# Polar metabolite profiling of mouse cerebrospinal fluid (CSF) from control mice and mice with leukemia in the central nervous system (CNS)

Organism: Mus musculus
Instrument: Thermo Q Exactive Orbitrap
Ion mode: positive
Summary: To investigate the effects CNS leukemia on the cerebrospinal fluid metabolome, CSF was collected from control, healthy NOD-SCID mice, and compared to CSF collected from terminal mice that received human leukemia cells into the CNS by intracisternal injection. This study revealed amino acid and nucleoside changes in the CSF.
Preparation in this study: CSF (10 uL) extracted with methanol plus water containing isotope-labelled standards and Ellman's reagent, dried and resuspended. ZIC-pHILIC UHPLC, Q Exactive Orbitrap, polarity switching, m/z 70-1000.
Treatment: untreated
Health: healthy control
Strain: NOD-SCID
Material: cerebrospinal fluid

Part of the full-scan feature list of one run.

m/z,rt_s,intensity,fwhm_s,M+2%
201.639,511,5.7e5,13,-
203.081,511,4.5e5,10,-
241.129,511,4.2e5,6,-
218.102,511,4.0e5,71,-
228.134,511,3.8e5,11,-
123.055,513,2.4e6,21,-
309.128,513,1.5e6,16,-
216.050,513,7.2e5,25,-
185.062,513,6.0e5,13,-
278.133,513,5.1e5,8,-
321.165,515,2.4e6,14,-
181.060,515,2.3e6,11,-
114.055,515,2.0e6,71,-
184.108,515,1.9e6,24,-
246.096,515,1.8e6,48,-
245.076,515,1.8e6,25,-
158.044,515,1.7e6,40,-
289.102,515,1.0e6,32,-
258.059,515,9.5e5,22,-
239.066,515,9.4e5,25,-
331.113,515,8.7e5,32,-
303.118,515,8.6e5,46,-
275.123,515,8.4e5,36,-
263.123,515,7.8e5,40,-
203.079,515,7.5e5,13,-
288.191,515,7.4e5,17,-
348.092,515,7.3e5,22,-
241.081,515,7.2e5,32,-
218.079,515,6.8e5,8,-
297.097,515,6.3e5,11,-
323.011,515,6.0e5,6,-
314.053,515,6.0e5,6,-
377.118,515,6.0e5,40,-
163.050,515,5.6e5,6,-
226.081,515,5.1e5,16,-
248.095,515,4.8e5,14,-
336.128,515,4.8e5,44,-
268.081,515,4.8e5,10,-
330.128,515,4.7e5,33,-
307.113,515,4.5e5,22,-
